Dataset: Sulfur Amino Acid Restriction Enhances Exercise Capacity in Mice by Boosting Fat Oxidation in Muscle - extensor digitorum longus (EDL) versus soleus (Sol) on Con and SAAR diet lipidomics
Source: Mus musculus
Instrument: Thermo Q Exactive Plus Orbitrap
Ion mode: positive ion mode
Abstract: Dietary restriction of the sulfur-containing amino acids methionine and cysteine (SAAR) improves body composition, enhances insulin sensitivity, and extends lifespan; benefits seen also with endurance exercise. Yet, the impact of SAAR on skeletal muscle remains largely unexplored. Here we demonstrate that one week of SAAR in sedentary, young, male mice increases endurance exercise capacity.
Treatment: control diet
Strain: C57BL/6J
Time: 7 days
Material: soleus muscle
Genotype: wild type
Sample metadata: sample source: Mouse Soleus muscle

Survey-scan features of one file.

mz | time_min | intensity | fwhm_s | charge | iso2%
778.533 | 7.29 | 2.4e5 | 14 | 2 | -
253.179 | 7.29 | 1.9e5 | 13 | - | -
756.520 | 7.29 | 1.8e5 | 14 | 2 | -
307.226 | 7.29 | 1.8e5 | 39 | - | -
354.285 | 7.29 | 1.1e5 | 21 | - | -
768.476 | 7.29 | 1.1e5 | 6 | - | -
313.321 | 7.29 | 8.9e4 | 7 | - | -
374.326 | 7.29 | 8.3e4 | 7 | - | -
318.214 | 7.29 | 7.4e4 | 9 | - | -
836.593 | 7.29 | 6.7e4 | 7 | - | -
408.310 | 7.29 | 6.6e4 | 11 | - | -
848.630 | 7.31 | 6.2e5 | 11 | 1 | -
272.294 | 7.31 | 4.5e5 | 19 | 1 | -
514.395 | 7.31 | 3.3e5 | 11 | 1 | -
724.450 | 7.31 | 1.8e5 | 10 | - | -
313.216 | 7.31 | 1.7e5 | 11 | - | -
420.310 | 7.31 | 1.2e5 | 11 | - | -
644.494 | 7.31 | 9.7e4 | 10 | - | -
500.394 | 7.31 | 7.6e4 | 76 | - | -
438.321 | 7.31 | 7.2e4 | 34 | - | -
388.254 | 7.31 | 6.0e4 | 34 | - | -
610.184 | 7.31 | 5.9e4 | 13 | - | -
500.337 | 7.34 | 5.9e5 | 16 | 1 | -
293.247 | 7.34 | 2.3e5 | 20 | - | -
680.424 | 7.34 | 2.3e5 | 10 | 1 | -
600.468 | 7.34 | 2.0e5 | 10 | - | -
734.507 | 7.34 | 1.7e5 | 13 | 2 | -
350.305 | 7.34 | 1.7e5 | 36 | - | -
878.082 | 7.34 | 1.3e5 | 14 | - | -
792.568 | 7.34 | 1.2e5 | 10 | - | -
363.170 | 7.34 | 1.1e5 | 6 | - | -
540.410 | 7.34 | 9.7e4 | 14 | - | -
383.221 | 7.34 | 9.0e4 | 11 | - | -
401.232 | 7.34 | 8.9e4 | 10 | - | -
588.411 | 7.34 | 8.5e4 | 79 | - | -
380.279 | 7.34 | 7.5e4 | 20 | - | -
444.368 | 7.34 | 6.4e4 | 19 | - | -
452.337 | 7.34 | 5.8e4 | 11 | - | -
265.180 | 7.36 | 6.1e5 | 14 | 1 | -
470.368 | 7.36 | 3.6e5 | 11 | 1 | 33
660.353 | 7.36 | 3.4e5 | 10 | 1 | -
556.442 | 7.36 | 3.1e5 | 11 | 1 | -
636.398 | 7.36 | 2.6e5 | 11 | - | -
341.174 | 7.36 | 2.4e5 | 16 | - | -
748.541 | 7.36 | 1.9e5 | 11 | - | -
277.216 | 7.36 | 1.8e5 | 69 | - | -
438.357 | 7.36 | 1.6e5 | 19 | - | -
426.357 | 7.36 | 1.5e5 | 17 | - | -
774.557 | 7.36 | 1.5e5 | 10 | - | -
484.363 | 7.36 | 1.2e5 | 71 | - | -
665.308 | 7.36 | 1.1e5 | 6 | - | -
690.480 | 7.36 | 1.0e5 | 17 | 2 | -
439.187 | 7.36 | 7.4e4 | 7 | - | -
335.257 | 7.36 | 7.4e4 | 56 | - | -
349.234 | 7.36 | 7.2e4 | 7 | - | -
553.894 | 7.36 | 6.9e4 | 10 | - | -
476.299 | 7.36 | 5.2e4 | 6 | - | -
431.242 | 7.38 | 6.3e5 | 13 | 1 | -
321.242 | 7.38 | 6.1e5 | 14 | 1 | -
261.184 | 7.38 | 5.9e5 | 13 | 1 | -
382.295 | 7.38 | 4.7e5 | 13 | 1 | -
512.415 | 7.38 | 3.7e5 | 11 | 1 | -
453.224 | 7.38 | 3.5e5 | 14 | 1 | -
468.389 | 7.38 | 3.2e5 | 11 | - | -
704.515 | 7.38 | 2.8e5 | 11 | 1 | -
384.310 | 7.38 | 2.8e5 | 16 | 1 | -
410.326 | 7.38 | 2.8e5 | 14 | - | -
310.201 | 7.38 | 2.5e5 | 10 | - | -
592.372 | 7.38 | 2.1e5 | 11 | - | -
454.235 | 7.38 | 1.6e5 | 14 | - | -
361.234 | 7.38 | 1.5e5 | 17 | - | -
394.331 | 7.38 | 1.5e5 | 10 | - | -
408.347 | 7.38 | 1.4e5 | 10 | - | -
367.284 | 7.38 | 1.4e5 | 23 | - | -
722.468 | 7.38 | 1.4e5 | 10 | - | -
333.206 | 7.38 | 1.2e5 | 81 | - | -
452.321 | 7.38 | 1.2e5 | 14 | - | -
353.268 | 7.38 | 1.1e5 | 37 | - | -
381.299 | 7.38 | 1.1e5 | 14 | - | -
261.148 | 7.38 | 1.1e5 | 10 | - | -
486.378 | 7.38 | 1.0e5 | 81 | - | -
356.279 | 7.38 | 9.4e4 | 19 | - | -
351.253 | 7.38 | 6.3e4 | 24 | - | -
874.786 | 7.38 | 6.3e4 | 13 | - | -
528.425 | 7.38 | 5.3e4 | 9 | - | -
906.672 | 7.41 | 5.1e5 | 10 | 1 | -
355.284 | 7.41 | 4.4e5 | 9 | 1 | -
426.342 | 7.41 | 3.7e5 | 11 | - | -
504.319 | 7.41 | 3.2e5 | 10 | - | -
289.216 | 7.41 | 2.8e5 | 81 | - | -
424.363 | 7.41 | 2.5e5 | 10 | - | -
454.389 | 7.41 | 2.2e5 | 11 | - | -
678.442 | 7.41 | 2.1e5 | 11 | - | -
339.253 | 7.41 | 1.9e5 | 17 | - | -
400.342 | 7.41 | 1.9e5 | 11 | - | -
380.336 | 7.41 | 1.8e5 | 11 | - | -
424.341 | 7.41 | 1.6e5 | 14 | - | -
363.310 | 7.41 | 1.6e5 | 10 | - | -
426.321 | 7.41 | 1.5e5 | 24 | - | -
336.310 | 7.41 | 1.3e5 | 10 | - | -
335.165 | 7.41 | 1.3e5 | 13 | - | -
712.494 | 7.41 | 1.2e5 | 16 | 2 | -
377.266 | 7.41 | 1.1e5 | 10 | - | -
422.274 | 7.41 | 9.1e4 | 13 | - | -
484.399 | 7.41 | 9.1e4 | 83 | - | -
275.237 | 7.41 | 8.7e4 | 16 | - | -
275.258 | 7.41 | 7.0e4 | 6 | - | -
796.541 | 7.41 | 7.0e4 | 7 | - | -
496.399 | 7.41 | 6.9e4 | 34 | - | -
355.215 | 7.41 | 6.7e4 | 6 | - | -
253.143 | 7.41 | 6.4e4 | 26 | - | -
273.167 | 7.41 | 5.8e4 | 10 | - | -
445.222 | 7.43 | 4.8e5 | 11 | 1 | -
423.240 | 7.43 | 4.2e5 | 11 | 1 | -
660.489 | 7.43 | 3.2e5 | 14 | 1 | -
319.284 | 7.43 | 2.4e5 | 11 | - | -
298.082 | 7.43 | 2.3e5 | 9 | - | -
467.205 | 7.43 | 2.0e5 | 11 | - | -
300.061 | 7.43 | 1.5e5 | 7 | - | -
428.373 | 7.43 | 1.3e5 | 13 | - | -
293.211 | 7.43 | 1.2e5 | 9 | - | -
329.174 | 7.43 | 1.1e5 | 13 | - | -
311.258 | 7.43 | 1.0e5 | 58 | - | -
291.268 | 7.43 | 1.0e5 | 13 | - | -
255.231 | 7.43 | 9.9e4 | 53 | - | -
338.074 | 7.43 | 9.5e4 | 6 | - | -
309.278 | 7.43 | 9.3e4 | 20 | - | -
311.115 | 7.43 | 7.9e4 | 9 | - | -
716.378 | 7.43 | 7.9e4 | 6 | - | -
668.970 | 7.43 | 6.7e4 | 7 | - | -
267.159 | 7.43 | 5.9e4 | 9 | - | -
337.074 | 7.46 | 6.0e5 | 9 | - | -
382.316 | 7.46 | 3.6e5 | 17 | - | -
281.051 | 7.46 | 3.5e5 | 9 | - | -
309.205 | 7.46 | 2.3e5 | 29 | - | -
341.108 | 7.46 | 2.1e5 | 7 | - | -
357.147 | 7.46 | 1.7e5 | 14 | - | -
365.289 | 7.46 | 1.7e5 | 20 | - | -
752.514 | 7.46 | 1.4e5 | 10 | - | -
364.284 | 7.46 | 1.2e5 | 19 | - | -
376.284 | 7.46 | 9.3e4 | 6 | - | -
322.237 | 7.46 | 9.3e4 | 6 | - | -
418.279 | 7.46 | 9.2e4 | 95 | - | -
301.058 | 7.46 | 8.9e4 | 7 | - | -
350.269 | 7.46 | 7.7e4 | 6 | - | -
450.204 | 7.46 | 6.3e4 | 7 | - | -
257.190 | 7.46 | 6.2e4 | 6 | - | -
616.462 | 7.48 | 5.2e5 | 11 | 1 | -
440.337 | 7.48 | 4.1e5 | 10 | 1 | -
294.206 | 7.48 | 3.8e5 | 9 | 1 | -
354.263 | 7.48 | 2.3e5 | 11 | - | -
287.200 | 7.48 | 2.3e5 | 47 | - | -
634.416 | 7.48 | 2.2e5 | 11 | 1 | -
323.258 | 7.48 | 1.4e5 | 44 | - | -
598.452 | 7.48 | 1.1e5 | 11 | - | -
280.260 | 7.48 | 1.0e5 | 7 | - | -
406.331 | 7.48 | 1.0e5 | 10 | - | -
461.245 | 7.48 | 9.3e4 | 7 | - | -
279.194 | 7.48 | 8.9e4 | 42 | - | -
646.454 | 7.48 | 8.4e4 | 17 | - | -
832.599 | 7.48 | 6.7e4 | 6 | - | -
526.410 | 7.48 | 6.6e4 | 62 | - | -
363.289 | 7.48 | 5.5e4 | 7 | - | -
536.165 | 7.48 | 5.4e4 | 10 | - | -
720.410 | 7.50 | 3.7e5 | 10 | 1 | -
708.489 | 7.50 | 2.5e5 | 10 | 1 | -
590.390 | 7.50 | 2.3e5 | 13 | 1 | -
318.300 | 7.50 | 1.8e5 | 11 | - | -
725.365 | 7.50 | 1.7e5 | 9 | 1 | -
269.190 | 7.50 | 1.6e5 | 22 | - | -
491.373 | 7.50 | 1.2e5 | 12 | 2 | -
392.315 | 7.50 | 7.9e4 | 7 | - | -
294.242 | 7.50 | 6.9e4 | 19 | - | -
387.271 | 7.50 | 6.9e4 | 16 | - | -
446.347 | 7.50 | 5.9e4 | 10 | - | -
572.436 | 7.53 | 6.1e5 | 10 | 1 | -
506.347 | 7.53 | 5.2e5 | 10 | 1 | -
560.394 | 7.53 | 4.4e5 | 12 | 1 | -
315.156 | 7.53 | 3.5e5 | 10 | - | -
964.714 | 7.53 | 3.0e5 | 11 | 1 | -
392.279 | 7.53 | 2.9e5 | 9 | - | -
327.078 | 7.53 | 2.5e5 | 9 | - | -
338.232 | 7.53 | 2.4e5 | 7 | - | -
275.164 | 7.53 | 2.2e5 | 10 | - | -
366.263 | 7.53 | 1.7e5 | 7 | - | -
344.315 | 7.53 | 1.3e5 | 14 | - | -
534.378 | 7.53 | 1.3e5 | 12 | - | -
380.279 | 7.53 | 1.1e5 | 12 | - | -
602.427 | 7.53 | 7.5e4 | 46 | - | -
420.246 | 7.53 | 7.2e4 | 16 | - | -
514.410 | 7.53 | 7.0e4 | 80 | - | -
512.430 | 7.53 | 6.8e4 | 77 | - | -
482.384 | 7.53 | 6.3e4 | 36 | - | -
664.463 | 7.55 | 4.5e5 | 10 | 1 | -
321.263 | 7.55 | 2.1e5 | 12 | - | -
267.231 | 7.55 | 1.3e5 | 32 | - | -
309.242 | 7.55 | 1.2e5 | 42 | - | -
307.094 | 7.55 | 9.7e4 | 6 | - | -
425.326 | 7.55 | 8.3e4 | 13 | - | -
445.313 | 7.55 | 7.1e4 | 17 | - | -
